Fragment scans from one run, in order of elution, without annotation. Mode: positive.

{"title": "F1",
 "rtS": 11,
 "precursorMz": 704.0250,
 "mz": [84.0751, 387.1527, 644.0145, 645.0179],
 "height": [40, 40, 999, 239]}

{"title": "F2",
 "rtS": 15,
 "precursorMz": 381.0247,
 "mz": [80.9475, 82.9440, 112.8942, 191.0354, 196.8493, 198.8587, 203.0518, 266.8520, 323.0232, 381.0215],
 "height": [258, 102, 139, 102, 99, 99, 999, 123, 139, 559]}

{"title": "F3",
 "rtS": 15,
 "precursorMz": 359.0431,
 "mz": [132.0034, 138.0523, 199.9932, 204.0247, 255.0291, 269.0473, 287.0551, 301.0386, 315.0506, 359.0433],
 "height": [37, 30, 51, 33, 50, 209, 19, 76, 49, 999]}

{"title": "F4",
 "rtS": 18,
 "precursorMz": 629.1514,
 "mz": [315.0780, 337.0606, 338.0631, 629.1495],
 "height": [144, 999, 150, 120]}

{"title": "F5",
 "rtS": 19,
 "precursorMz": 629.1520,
 "mz": [315.0794, 337.0601, 338.0636, 629.1522],
 "height": [140, 999, 145, 83]}

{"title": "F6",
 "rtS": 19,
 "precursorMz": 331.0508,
 "mz": [155.0467, 196.0359, 197.0198, 225.0526, 243.0632, 269.0378, 287.0544, 288.0539, 305.0679, 331.0506],
 "height": [40, 41, 35, 93, 66, 66, 87, 40, 225, 999]}

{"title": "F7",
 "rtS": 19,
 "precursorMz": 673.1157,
 "mz": [203.0529, 279.0500, 315.0780, 316.0830, 337.0609, 338.0753, 375.0140, 381.0251, 382.0287, 673.1204],
 "height": [77, 47, 807, 119, 775, 48, 85, 621, 74, 999]}

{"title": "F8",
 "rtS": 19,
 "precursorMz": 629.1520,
 "mz": [315.0778, 337.0604, 338.0645, 629.1510],
 "height": [135, 999, 98, 130]}

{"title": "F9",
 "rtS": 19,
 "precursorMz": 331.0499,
 "mz": [135.0055, 166.9619, 225.0508, 243.0604, 251.0321, 261.0750, 269.0386, 287.0530, 305.0659, 331.0508],
 "height": [26, 32, 108, 32, 60, 29, 33, 111, 39, 999]}

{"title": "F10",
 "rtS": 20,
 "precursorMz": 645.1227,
 "mz": [315.0755, 353.0320, 354.0310, 355.0342, 371.0397, 645.1225],
 "height": [92, 999, 115, 75, 45, 155]}

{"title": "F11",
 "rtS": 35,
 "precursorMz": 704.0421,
 "mz": [352.9673, 380.7836, 498.8929, 549.4120, 583.9751, 601.7803, 644.0026, 644.0694, 645.0308, 688.0347],
 "height": [116, 116, 122, 93, 96, 104, 999, 81, 211, 90]}

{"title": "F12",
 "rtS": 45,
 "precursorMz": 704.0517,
 "mz": [223.9785, 274.9267, 288.9248, 315.0900, 398.9317, 404.8496, 589.2905, 644.0146, 645.0003, 674.7967],
 "height": [48, 55, 114, 55, 56, 46, 55, 999, 114, 58]}

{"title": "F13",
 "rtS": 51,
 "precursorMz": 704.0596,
 "mz": [220.9239, 426.9312, 441.9169, 488.9009, 534.8424, 588.9429, 590.0273, 609.7698, 644.0103, 645.0210],
 "height": [46, 42, 66, 43, 50, 50, 61, 50, 999, 141]}

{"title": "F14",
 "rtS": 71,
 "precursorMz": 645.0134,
 "mz": [374.7751, 491.1963, 559.7854, 582.0106, 582.7700, 587.5595, 602.1984, 640.7542, 645.0086],
 "height": [177, 251, 91, 131, 205, 297, 126, 97, 999]}

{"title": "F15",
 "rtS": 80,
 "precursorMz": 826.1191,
 "mz": [188.0700, 188.9308, 205.0957, 444.9820, 447.0601, 540.0139, 540.6219, 622.0261, 690.9120, 770.9656],
 "height": [180, 70, 319, 62, 77, 60, 72, 999, 62, 65]}

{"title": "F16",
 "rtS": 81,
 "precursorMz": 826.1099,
 "mz": [168.0564, 187.0263, 188.0693, 205.0938, 558.0147, 587.0967, 622.0261, 623.0361, 661.8254, 766.9517],
 "height": [79, 83, 285, 281, 85, 90, 999, 131, 81, 71]}

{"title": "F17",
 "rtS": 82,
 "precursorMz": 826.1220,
 "mz": [175.0277, 188.0702, 188.1147, 205.0970, 249.0637, 478.0029, 622.0299, 623.0384, 624.0320, 675.0234],
 "height": [72, 381, 63, 430, 88, 68, 999, 124, 95, 63]}

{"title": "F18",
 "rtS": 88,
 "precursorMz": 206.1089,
 "mz": [132.0781, 144.0786, 146.0583, 159.0909, 170.0586, 188.0693, 189.0728],
 "height": [53, 76, 324, 88, 48, 999, 126]}

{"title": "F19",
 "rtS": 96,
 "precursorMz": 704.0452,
 "mz": [175.0344, 369.8303, 451.0523, 520.8640, 595.7682, 603.8324, 644.0105, 644.9679, 645.0151, 645.0581],
 "height": [51, 51, 43, 43, 51, 41, 999, 47, 101, 110]}

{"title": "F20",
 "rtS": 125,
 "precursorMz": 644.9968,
 "mz": [288.9227, 396.2240, 407.7203, 426.8699, 450.8576, 462.8531, 464.7700, 490.8860, 586.7984, 607.4781],
 "height": [891, 891, 648, 756, 675, 675, 999, 648, 864, 675]}

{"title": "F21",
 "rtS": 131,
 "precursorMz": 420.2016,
 "mz": [199.1098, 201.1247, 227.1388, 244.1463, 244.1707, 359.0413, 374.9950, 379.0112, 381.0648, 420.2055],
 "height": [156, 99, 52, 37, 217, 31, 34, 37, 39, 999]}

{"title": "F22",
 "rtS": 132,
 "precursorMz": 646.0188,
 "mz": [286.9923, 306.8970, 368.8884, 465.9366, 466.8100, 496.8317, 542.8157, 644.0089, 644.2223, 646.0135],
 "height": [72, 49, 74, 102, 49, 53, 51, 999, 79, 109]}

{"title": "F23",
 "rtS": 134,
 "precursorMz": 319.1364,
 "mz": [210.9058, 248.9528, 261.1303, 272.9148, 274.9437, 283.0497, 303.2313, 305.6959, 317.0971, 319.1323],
 "height": [86, 125, 72, 53, 89, 72, 89, 67, 78, 999]}

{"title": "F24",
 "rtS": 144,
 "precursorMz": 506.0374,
 "mz": [129.1026, 175.0641, 288.2135, 366.8833, 392.8831, 426.0495, 459.2512, 482.2590, 496.2051, 501.7823],
 "height": [960, 673, 999, 884, 807, 730, 807, 730, 749, 730]}

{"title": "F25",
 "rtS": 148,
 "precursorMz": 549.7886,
 "mz": [110.0720, 159.0877, 165.0789, 254.1478, 270.1326, 293.0147, 294.9836, 296.1497, 544.2131, 549.7878],
 "height": [139, 78, 62, 71, 61, 68, 65, 87, 61, 999]}

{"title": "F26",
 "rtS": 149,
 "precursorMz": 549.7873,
 "mz": [110.0735, 116.0723, 165.0771, 170.0572, 271.1759, 293.0147, 404.8397, 462.4901, 547.5020, 549.7921],
 "height": [226, 94, 85, 85, 83, 170, 92, 94, 85, 999]}

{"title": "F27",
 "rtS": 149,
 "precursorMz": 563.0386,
 "mz": [293.0133, 294.0143, 295.0071, 311.0123, 317.0008, 368.0140, 369.9783, 473.2995, 520.9658, 561.2774],
 "height": [999, 160, 67, 139, 73, 102, 50, 79, 100, 92]}

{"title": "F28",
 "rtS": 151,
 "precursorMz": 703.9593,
 "mz": [167.0324, 186.0735, 204.0821, 274.0938, 292.0936, 573.3098, 608.0104, 644.0125, 645.0187, 646.0151],
 "height": [148, 176, 243, 231, 78, 78, 159, 999, 182, 157]}

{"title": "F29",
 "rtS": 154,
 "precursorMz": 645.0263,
 "mz": [159.0341, 308.9075, 368.9149, 400.7992, 478.9412, 492.9738, 522.8459, 533.9393, 625.6692, 645.0251],
 "height": [579, 579, 561, 579, 719, 648, 648, 754, 999, 613]}

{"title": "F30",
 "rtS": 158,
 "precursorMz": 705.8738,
 "mz": [197.1275, 420.2321, 477.2839, 495.2151, 568.3267, 627.3367, 644.0175, 645.0173, 685.8858, 703.9147],
 "height": [89, 63, 61, 67, 120, 74, 999, 95, 66, 290]}

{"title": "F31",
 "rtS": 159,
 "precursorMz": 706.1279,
 "mz": [197.1268, 266.1435, 325.2209, 396.0654, 470.2574, 491.7774, 610.3655, 644.0131, 645.0203, 695.3906],
 "height": [68, 84, 81, 70, 68, 73, 79, 999, 185, 73]}

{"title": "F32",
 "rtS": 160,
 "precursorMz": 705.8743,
 "mz": [143.0825, 543.1548, 568.3283, 643.9503, 644.0150, 645.0193, 646.9998, 655.8793, 656.3433, 666.3498],
 "height": [96, 106, 117, 163, 999, 235, 93, 113, 130, 100]}

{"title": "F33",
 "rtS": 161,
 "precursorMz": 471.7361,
 "mz": [86.0961, 132.1003, 166.0598, 245.1939, 246.1938, 247.0974, 288.8976, 296.1494, 456.7054, 462.7342],
 "height": [999, 597, 160, 173, 223, 126, 122, 157, 116, 148]}

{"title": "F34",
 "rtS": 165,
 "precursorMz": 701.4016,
 "mz": [283.1393, 308.1535, 412.2076, 566.3339, 612.7342, 635.9402, 643.9379, 644.0158, 644.9619, 645.0085],
 "height": [121, 107, 126, 129, 110, 96, 126, 999, 118, 174]}

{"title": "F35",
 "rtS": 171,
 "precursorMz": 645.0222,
 "mz": [173.0134, 217.0856, 337.9880, 373.7336, 431.1953, 462.0526, 464.1790, 467.0762, 540.8887, 643.3373],
 "height": [507, 999, 446, 446, 384, 430, 538, 492, 384, 461]}

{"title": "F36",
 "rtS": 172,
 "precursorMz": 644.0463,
 "mz": [295.0574, 332.9600, 376.8950, 431.0072, 548.7532, 574.8884, 582.8749, 602.0240, 606.8307, 622.0249],
 "height": [659, 679, 599, 599, 739, 759, 739, 999, 799, 619]}

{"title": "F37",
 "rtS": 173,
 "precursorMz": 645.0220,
 "mz": [257.1006, 260.8438, 345.0774, 360.9124, 376.9213, 377.9787, 413.8133, 474.8829, 475.1423, 645.0146],
 "height": [483, 348, 359, 471, 370, 314, 314, 281, 269, 999]}

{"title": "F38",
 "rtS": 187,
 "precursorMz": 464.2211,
 "mz": [168.1098, 288.1594, 289.1501, 297.1261, 307.8903, 320.9939, 325.1027, 338.9166, 365.1281, 447.2290],
 "height": [333, 382, 414, 999, 349, 325, 341, 390, 430, 463]}

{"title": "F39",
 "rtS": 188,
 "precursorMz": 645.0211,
 "mz": [222.9087, 256.9276, 422.9785, 452.2813, 498.8498, 504.7301, 515.0876, 527.1880, 619.9025, 645.0231],
 "height": [557, 691, 730, 999, 596, 768, 596, 691, 980, 615]}

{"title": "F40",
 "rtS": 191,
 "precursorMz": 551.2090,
 "mz": [82.9369, 345.8797, 349.0935, 375.1752, 377.1858, 377.8683, 460.7977, 471.1667, 489.4941, 548.2517],
 "height": [82, 85, 108, 999, 89, 79, 105, 85, 102, 105]}

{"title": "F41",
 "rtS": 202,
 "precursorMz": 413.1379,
 "mz": [142.9392, 158.0993, 160.9471, 199.1469, 213.1492, 234.1190, 254.2006, 310.9349, 388.9148, 413.1419],
 "height": [999, 69, 110, 52, 58, 103, 103, 56, 60, 138]}

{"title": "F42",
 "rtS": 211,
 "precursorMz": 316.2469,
 "mz": [101.9830, 174.0896, 198.1054, 244.1204, 245.9652, 246.9464, 249.0912, 257.1713, 279.1181, 316.2509],
 "height": [96, 85, 106, 101, 88, 85, 77, 308, 88, 999]}

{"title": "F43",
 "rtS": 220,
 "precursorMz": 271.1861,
 "mz": [177.0270, 224.9354, 255.1590, 271.1868],
 "height": [44, 37, 77, 999]}

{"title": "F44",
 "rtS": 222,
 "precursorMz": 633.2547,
 "mz": [256.1389, 271.1046, 289.1425, 299.1372, 300.1485, 317.1131, 320.9619, 333.1416, 499.2218, 633.2578],
 "height": [152, 141, 106, 301, 118, 129, 138, 144, 129, 999]}

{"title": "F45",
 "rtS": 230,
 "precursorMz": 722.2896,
 "mz": [209.1006, 287.1375, 298.9790, 299.1372, 418.1386, 419.1414, 464.8680, 637.9359, 678.9292, 704.2682],
 "height": [172, 125, 114, 999, 853, 209, 117, 125, 103, 281]}

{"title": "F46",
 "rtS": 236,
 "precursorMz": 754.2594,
 "mz": [286.1279, 299.1339, 438.1107, 450.1125, 451.1477, 468.1254, 584.2625, 585.2646, 724.5777, 736.2578],
 "height": [327, 736, 168, 281, 128, 211, 999, 446, 150, 171]}

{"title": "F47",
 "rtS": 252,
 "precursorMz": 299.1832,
 "mz": [139.0572, 181.0109, 210.1246, 244.9039, 253.1761, 256.9364, 299.1801],
 "height": [54, 99, 81, 78, 155, 123, 999]}

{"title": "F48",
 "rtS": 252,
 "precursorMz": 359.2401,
 "mz": [107.9683, 214.9285, 262.1811, 274.8979, 283.1340, 310.9336, 357.2733, 359.2365],
 "height": [100, 78, 85, 72, 60, 72, 94, 999]}

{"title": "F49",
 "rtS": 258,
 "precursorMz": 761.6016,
 "mz": [117.0891, 184.0712, 185.0718, 283.2399, 472.9999, 526.7119, 534.1521, 548.2369, 758.5413, 761.5904],
 "height": [63, 999, 61, 71, 91, 76, 69, 63, 93, 199]}

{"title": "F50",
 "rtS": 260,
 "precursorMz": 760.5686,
 "mz": [184.0722, 205.0890, 507.9111, 565.6981, 593.0366, 593.1048, 600.2596, 699.9682, 758.4664, 758.5896],
 "height": [999, 48, 61, 50, 54, 44, 55, 69, 48, 76]}

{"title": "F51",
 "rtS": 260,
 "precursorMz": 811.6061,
 "mz": [80.9462, 184.0726, 184.1010, 586.0419, 595.0373, 616.7109, 637.8580, 658.2028, 786.0166, 811.5952],
 "height": [98, 999, 161, 113, 104, 110, 104, 98, 117, 154]}

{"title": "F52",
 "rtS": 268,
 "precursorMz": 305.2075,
 "mz": [189.8997, 193.1567, 202.9189, 213.2330, 248.8074, 253.1617, 255.9989, 282.8791, 305.2078],
 "height": [85, 82, 82, 98, 117, 98, 126, 63, 999]}

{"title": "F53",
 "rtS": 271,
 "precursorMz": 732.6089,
 "mz": [184.0739, 212.9560, 215.0517, 348.2535, 398.3445, 478.8725, 522.7285, 576.3442, 593.6237, 698.8888],
 "height": [999, 96, 92, 133, 117, 114, 102, 99, 120, 89]}

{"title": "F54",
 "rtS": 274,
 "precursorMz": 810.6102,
 "mz": [150.0052, 156.9847, 184.0726, 185.0712, 339.2918, 628.5195, 644.9720, 753.9739, 806.5656, 810.6006],
 "height": [44, 47, 999, 120, 42, 55, 54, 47, 76, 378]}

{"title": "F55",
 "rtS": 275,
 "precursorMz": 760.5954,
 "mz": [184.0725, 185.0778, 758.5818],
 "height": [999, 95, 73]}

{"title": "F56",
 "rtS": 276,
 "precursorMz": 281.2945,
 "mz": [80.9460, 121.0994, 179.1413, 199.1371, 238.9482, 241.1094, 281.2955],
 "height": [56, 132, 50, 78, 63, 35, 999]}

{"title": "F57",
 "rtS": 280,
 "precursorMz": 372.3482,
 "mz": [175.0339, 203.0015, 273.2131, 275.9479, 283.2617, 284.2647, 315.1856, 325.9925, 355.3398, 372.3483],
 "height": [89, 86, 69, 76, 999, 193, 89, 81, 71, 508]}

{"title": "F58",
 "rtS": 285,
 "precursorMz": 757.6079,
 "mz": [184.0722, 185.0738],
 "height": [999, 64]}

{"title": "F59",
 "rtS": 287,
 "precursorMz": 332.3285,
 "mz": [91.0435, 137.1351, 163.0951, 211.0989, 240.2672, 293.1941, 307.2104, 307.8217, 330.1944, 330.3304],
 "height": [620, 465, 740, 534, 999, 517, 448, 379, 551, 500]}

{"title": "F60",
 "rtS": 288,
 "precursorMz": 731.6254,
 "mz": [166.0588, 184.0727, 371.1611, 522.1130, 586.4459, 619.9330, 731.6316],
 "height": [60, 999, 46, 53, 42, 45, 105]}

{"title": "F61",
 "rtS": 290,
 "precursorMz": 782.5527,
 "mz": [117.9595, 146.9788, 184.0715, 450.8693, 577.4920, 578.5165, 599.4918, 723.4977, 724.4954, 782.5609],
 "height": [119, 259, 923, 117, 169, 122, 207, 224, 128, 999]}

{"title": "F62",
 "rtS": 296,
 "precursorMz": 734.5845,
 "mz": [184.0730, 185.0802, 333.1465, 371.0202, 410.9236, 465.6846, 654.6741, 667.1970, 731.6134, 732.6137],
 "height": [999, 172, 41, 55, 41, 41, 45, 51, 130, 125]}

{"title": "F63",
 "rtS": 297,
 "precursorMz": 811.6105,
 "mz": [184.0718, 185.0766, 809.5992, 811.6011],
 "height": [999, 75, 40, 137]}

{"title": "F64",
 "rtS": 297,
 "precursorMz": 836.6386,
 "mz": [184.0712, 504.3433, 628.5305, 645.1715, 649.5090, 733.5433, 768.2103, 832.5880, 833.5806, 834.6025],
 "height": [999, 185, 101, 93, 129, 96, 103, 259, 304, 120]}

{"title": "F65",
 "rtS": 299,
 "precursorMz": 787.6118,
 "mz": [184.0713, 724.4935, 783.5421, 783.5756, 783.6237, 784.5815, 787.6002],
 "height": [999, 42, 52, 61, 54, 247, 274]}

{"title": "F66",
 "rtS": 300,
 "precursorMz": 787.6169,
 "mz": [124.9961, 184.0726, 185.0754, 600.4998, 724.5010, 783.5815, 783.6347, 784.5743, 785.5972, 787.6060],
 "height": [64, 999, 93, 64, 65, 170, 56, 168, 131, 127]}

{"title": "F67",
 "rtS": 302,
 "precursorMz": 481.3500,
 "mz": [105.9390, 151.1084, 193.1554, 293.2411, 315.2321, 339.2420, 340.2477, 423.3415, 479.3442, 481.3525],
 "height": [110, 110, 133, 122, 116, 237, 130, 122, 243, 999]}

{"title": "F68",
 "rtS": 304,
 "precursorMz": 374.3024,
 "mz": [122.0821, 168.9794, 169.0480, 208.0391, 268.7888, 278.0934, 333.1457, 339.2603, 372.3430, 374.3069],
 "height": [119, 90, 84, 105, 110, 105, 84, 87, 128, 999]}

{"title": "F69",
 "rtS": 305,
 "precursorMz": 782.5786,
 "mz": [146.9803, 184.0711, 185.0776, 361.2643, 578.5213, 599.4920, 723.5017, 724.4882, 780.5931, 782.5679],
 "height": [120, 995, 94, 80, 65, 92, 179, 123, 60, 999]}

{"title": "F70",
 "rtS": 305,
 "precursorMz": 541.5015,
 "mz": [158.9631, 189.8846, 198.9964, 299.2740, 303.3014, 436.6864, 474.7786, 476.7757, 504.5366, 541.5040],
 "height": [121, 166, 153, 186, 108, 111, 104, 131, 108, 999]}

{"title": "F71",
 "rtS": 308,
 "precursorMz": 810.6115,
 "mz": [184.0723, 185.0786, 810.6038],
 "height": [999, 59, 435]}

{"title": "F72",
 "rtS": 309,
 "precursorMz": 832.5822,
 "mz": [144.0581, 184.0709, 214.1152, 266.9905, 369.7682, 435.0781, 440.3150, 576.4999, 649.5172, 832.5897],
 "height": [118, 999, 121, 139, 121, 115, 148, 142, 142, 680]}

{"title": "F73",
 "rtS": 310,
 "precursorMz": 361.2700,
 "mz": [189.9336, 255.2822, 290.8885, 317.8469, 335.8102, 335.9479, 339.0962, 361.2696],
 "height": [53, 82, 66, 53, 57, 88, 94, 999]}

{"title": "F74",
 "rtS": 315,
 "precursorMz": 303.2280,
 "mz": [81.0707, 141.0838, 189.1616, 205.1596, 220.8823, 227.1898, 230.2525, 300.1059],
 "height": [999, 698, 396, 587, 476, 380, 317, 603]}

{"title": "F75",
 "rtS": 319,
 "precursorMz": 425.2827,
 "mz": [183.0586, 186.9537, 193.1958, 265.1326, 284.7900, 297.0865, 357.2103, 387.3241, 389.3347, 425.2874],
 "height": [65, 57, 65, 62, 62, 74, 117, 79, 96, 999]}

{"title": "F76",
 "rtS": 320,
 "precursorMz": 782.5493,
 "mz": [184.0723, 185.0736, 577.5222, 599.5038, 723.4981, 724.5095],
 "height": [999, 44, 58, 145, 187, 44]}

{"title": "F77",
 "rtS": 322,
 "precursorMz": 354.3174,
 "mz": [77.0055, 89.0418, 95.0167, 97.1032, 123.1175, 147.0828, 313.2908, 314.2964, 331.3014, 333.3044],
 "height": [162, 117, 150, 117, 175, 187, 436, 175, 999, 117]}

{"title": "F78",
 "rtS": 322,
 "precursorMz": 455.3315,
 "mz": [126.1335, 249.2157, 270.3167, 295.2177, 330.9359, 351.7653, 375.3577, 391.2839, 421.3699, 455.3362],
 "height": [80, 83, 101, 83, 104, 107, 95, 92, 104, 999]}

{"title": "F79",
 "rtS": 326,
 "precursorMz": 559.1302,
 "mz": [196.1775, 281.1661, 301.2088, 302.2168, 335.2233, 339.2527, 357.0614, 557.3293, 557.3805, 559.1307],
 "height": [92, 93, 999, 170, 89, 184, 122, 84, 320, 952]}

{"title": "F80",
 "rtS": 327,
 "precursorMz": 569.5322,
 "mz": [239.2317, 282.2957, 283.2829, 340.2681, 536.3627, 551.5113, 552.5279, 566.5803, 567.3893, 569.5350],
 "height": [46, 33, 32, 29, 25, 33, 48, 46, 59, 999]}

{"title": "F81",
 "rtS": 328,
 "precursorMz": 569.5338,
 "mz": [195.1017, 283.2782, 311.3082, 327.8844, 377.3322, 441.9851, 551.5081, 566.5860, 567.5017, 569.5300],
 "height": [110, 236, 159, 102, 105, 100, 110, 200, 169, 999]}

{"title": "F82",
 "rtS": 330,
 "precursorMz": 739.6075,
 "mz": [184.0714, 381.2962, 382.2992],
 "height": [124, 999, 245]}

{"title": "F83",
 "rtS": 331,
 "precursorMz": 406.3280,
 "mz": [109.0970, 184.0732, 250.1774, 297.0871, 300.8086, 321.2072, 339.2187, 360.3160, 398.3424, 406.3294],
 "height": [107, 176, 85, 127, 104, 156, 169, 98, 91, 999]}

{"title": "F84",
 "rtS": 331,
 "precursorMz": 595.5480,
 "mz": [187.1332, 275.2457, 337.1841, 391.1987, 393.1877, 435.3546, 478.3292, 575.4681, 578.5434, 595.5490],
 "height": [143, 153, 166, 343, 150, 150, 214, 265, 160, 999]}

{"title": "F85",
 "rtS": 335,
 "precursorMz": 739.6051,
 "mz": [184.0733, 381.2961, 382.2992, 383.3021, 736.5781],
 "height": [189, 999, 203, 45, 50]}

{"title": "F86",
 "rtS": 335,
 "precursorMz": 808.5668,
 "mz": [184.0720, 185.0770, 625.5196],
 "height": [999, 65, 51]}

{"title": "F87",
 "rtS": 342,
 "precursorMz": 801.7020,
 "mz": [138.9087, 146.9807, 184.0725, 185.0726, 447.3871, 471.7232, 641.6279, 674.4333, 785.3516, 798.4686],
 "height": [48, 56, 999, 96, 56, 66, 57, 77, 51, 57]}

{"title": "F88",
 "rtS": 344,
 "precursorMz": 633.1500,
 "mz": [225.0547, 297.0761, 299.0781, 301.0608, 355.0693, 356.0687, 357.0703, 373.0950, 631.4936, 633.1497],
 "height": [38, 41, 37, 43, 41, 52, 63, 111, 59, 999]}

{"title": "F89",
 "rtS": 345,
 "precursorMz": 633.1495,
 "mz": [223.0562, 332.1020, 357.0636, 359.0215, 371.0991, 372.1044, 373.0973, 431.1028, 447.1136, 633.1493],
 "height": [42, 43, 40, 35, 48, 67, 90, 38, 50, 999]}

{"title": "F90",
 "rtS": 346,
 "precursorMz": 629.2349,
 "mz": [223.0631, 266.9993, 331.1019, 332.1009, 343.0989, 344.1070, 355.0663, 371.1046, 406.3434, 629.2319],
 "height": [213, 65, 999, 117, 355, 76, 204, 177, 68, 425]}

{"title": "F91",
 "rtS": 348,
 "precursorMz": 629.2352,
 "mz": [197.0730, 299.1329, 331.1012, 332.1071, 343.1009, 344.0940, 355.0670, 525.2845, 627.4133, 629.2319],
 "height": [44, 42, 999, 257, 216, 72, 59, 48, 56, 348]}

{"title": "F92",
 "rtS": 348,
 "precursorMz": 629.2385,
 "mz": [126.0406, 153.0002, 231.0512, 255.1649, 331.1018, 343.1030, 371.1018, 373.1095, 381.8194, 629.2338],
 "height": [56, 50, 68, 67, 999, 321, 59, 50, 61, 387]}

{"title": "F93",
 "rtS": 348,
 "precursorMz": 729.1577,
 "mz": [184.0737, 651.2112, 652.2281, 663.1204, 664.1469, 685.4366, 693.1329, 694.1386, 708.1050, 727.6179],
 "height": [999, 115, 157, 337, 123, 214, 180, 194, 123, 123]}

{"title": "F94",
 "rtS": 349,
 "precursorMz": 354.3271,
 "mz": [75.0267, 77.0064, 99.0615, 101.0420, 113.0745, 115.0565, 295.2848, 313.2926, 331.2990, 349.3093],
 "height": [94, 113, 150, 108, 106, 174, 96, 293, 999, 117]}

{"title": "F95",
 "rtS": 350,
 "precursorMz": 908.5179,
 "mz": [283.9918, 300.1422, 305.9783, 307.9831, 571.3622, 647.4869, 782.5854, 905.5204, 906.5195, 908.5141],
 "height": [153, 112, 999, 256, 150, 135, 232, 135, 270, 679]}

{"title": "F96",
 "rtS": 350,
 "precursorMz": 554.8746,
 "mz": [136.0780, 205.0791, 243.1192, 296.2929, 411.2468, 461.4341, 551.6292, 552.3909, 552.6311, 554.8745],
 "height": [237, 244, 200, 281, 212, 212, 999, 287, 512, 631]}

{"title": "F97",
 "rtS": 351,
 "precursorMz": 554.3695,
 "mz": [144.0724, 247.2083, 358.7694, 406.3297, 461.4370, 551.2419, 551.3572, 551.6315, 552.6304, 554.3733],
 "height": [136, 153, 125, 113, 108, 156, 122, 999, 348, 507]}

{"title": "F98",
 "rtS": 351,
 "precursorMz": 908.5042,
 "mz": [293.9883, 305.9805, 306.9726, 317.0217, 322.0290, 364.2231, 485.9589, 649.5238, 782.5652, 908.5097],
 "height": [156, 537, 159, 156, 134, 125, 153, 112, 253, 999]}

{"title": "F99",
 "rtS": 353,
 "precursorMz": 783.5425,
 "mz": [184.0721],
 "height": [999]}

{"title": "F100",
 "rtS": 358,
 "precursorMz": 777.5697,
 "mz": [146.9815, 184.0715, 477.2762, 577.5208, 578.5309, 599.4963, 600.5001, 641.5646, 723.4931, 777.5745],
 "height": [306, 643, 133, 290, 233, 992, 146, 160, 882, 999]}

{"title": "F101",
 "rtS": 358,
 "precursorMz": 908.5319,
 "mz": [184.0728, 282.9961, 305.9792, 341.2956, 378.9464, 623.5142, 624.9101, 627.0607, 783.5840, 864.0057],
 "height": [290, 212, 999, 240, 212, 251, 251, 251, 290, 223]}

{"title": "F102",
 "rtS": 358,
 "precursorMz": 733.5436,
 "mz": [184.0719, 185.0742, 323.8726, 504.3502, 731.5543, 733.5458],
 "height": [999, 65, 43, 42, 43, 282]}

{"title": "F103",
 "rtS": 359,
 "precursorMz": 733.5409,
 "mz": [184.0727, 185.0784, 307.2988, 339.2802, 446.7448, 695.1454, 714.6205, 731.5206, 731.5913, 733.5447],
 "height": [999, 151, 51, 67, 49, 45, 45, 44, 101, 246]}

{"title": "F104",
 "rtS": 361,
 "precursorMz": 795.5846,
 "mz": [184.0718, 185.0767, 414.9757, 559.5071, 603.5437, 663.0361, 715.8829, 782.5680, 782.6043, 793.4150],
 "height": [999, 115, 51, 51, 61, 67, 52, 78, 80, 49]}

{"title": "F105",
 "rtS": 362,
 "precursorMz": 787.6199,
 "mz": [184.0721, 185.0759],
 "height": [999, 54]}

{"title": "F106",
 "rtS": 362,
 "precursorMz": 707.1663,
 "mz": [190.9020, 223.0598, 251.1618, 371.0963, 372.0985, 373.0923, 448.1118, 685.4623, 705.3138, 707.1644],
 "height": [77, 73, 98, 77, 86, 120, 80, 80, 88, 999]}

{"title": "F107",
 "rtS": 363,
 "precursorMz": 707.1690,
 "mz": [299.0647, 355.0690, 356.0711, 357.0678, 360.0287, 371.1035, 373.0942, 431.0949, 447.1175, 707.1667],
 "height": [42, 32, 44, 78, 40, 47, 54, 34, 45, 999]}

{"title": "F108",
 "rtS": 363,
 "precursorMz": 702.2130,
 "mz": [223.0612, 281.0491, 297.0794, 355.0673, 356.0710, 371.1035, 372.1046, 429.0861, 430.0914, 445.1192],
 "height": [449, 299, 269, 999, 359, 426, 338, 263, 302, 370]}

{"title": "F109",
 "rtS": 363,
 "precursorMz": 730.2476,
 "mz": [101.0694, 135.1142, 184.0723, 226.9520, 339.2854, 344.3058, 590.5938, 602.6683, 613.4232, 685.4415],
 "height": [68, 83, 999, 51, 54, 57, 59, 57, 65, 154]}

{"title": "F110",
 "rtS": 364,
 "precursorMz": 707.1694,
 "mz": [223.0626, 357.0733, 358.0595, 359.0344, 371.1003, 372.1022, 373.0944, 430.0886, 447.0992, 707.1677],
 "height": [49, 34, 28, 28, 28, 35, 32, 35, 28, 999]}

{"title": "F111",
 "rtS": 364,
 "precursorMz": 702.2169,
 "mz": [223.0630, 281.0526, 297.0821, 355.0686, 371.1011, 372.1027, 373.0982, 429.0832, 445.1196, 446.1149],
 "height": [561, 287, 226, 656, 999, 289, 322, 258, 515, 191]}

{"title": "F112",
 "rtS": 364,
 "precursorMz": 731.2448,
 "mz": [184.0728, 272.9683, 339.2803, 340.2870, 381.7976, 406.1296, 661.5523, 686.4446, 728.9933, 729.1481],
 "height": [999, 52, 50, 71, 59, 52, 61, 52, 53, 55]}

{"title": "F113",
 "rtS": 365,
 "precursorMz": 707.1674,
 "mz": [178.0180, 184.0725, 298.0887, 355.0626, 358.0735, 371.0977, 445.1158, 633.4034, 697.1465, 707.1721],
 "height": [53, 65, 55, 53, 102, 80, 70, 52, 53, 999]}

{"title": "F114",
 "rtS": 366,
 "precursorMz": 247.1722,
 "mz": [124.0883, 125.0890, 131.9374, 148.0878, 165.1147, 247.1708],
 "height": [999, 304, 90, 77, 77, 53]}

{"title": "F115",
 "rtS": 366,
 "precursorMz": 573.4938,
 "mz": [166.0938, 189.0459, 259.1112, 313.1940, 367.1184, 369.2600, 433.3742, 529.1221, 555.4662, 573.4992],
 "height": [41, 53, 45, 47, 44, 44, 43, 40, 40, 999]}

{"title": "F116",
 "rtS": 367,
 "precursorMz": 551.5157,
 "mz": [274.1488, 280.2673, 296.2559, 298.2882, 298.3406, 299.3004, 397.0576, 549.3318, 549.4088, 549.4425],
 "height": [381, 415, 999, 356, 500, 423, 305, 313, 296, 398]}

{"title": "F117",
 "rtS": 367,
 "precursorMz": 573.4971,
 "mz": [81.0152, 226.9590, 291.9409, 356.2959, 435.3757, 478.3303, 515.4085, 528.5984, 571.4022, 573.4985],
 "height": [129, 110, 119, 106, 119, 139, 151, 110, 197, 999]}

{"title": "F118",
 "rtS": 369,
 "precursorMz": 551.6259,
 "mz": [149.1325, 263.1877, 295.2808, 297.2521, 299.3098, 312.7175, 313.2792, 376.7020, 506.3669, 509.7368],
 "height": [745, 686, 705, 999, 882, 705, 784, 745, 823, 823]}

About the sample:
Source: Homo sapiens
Mass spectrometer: maXis
Study: DrugMetabolism
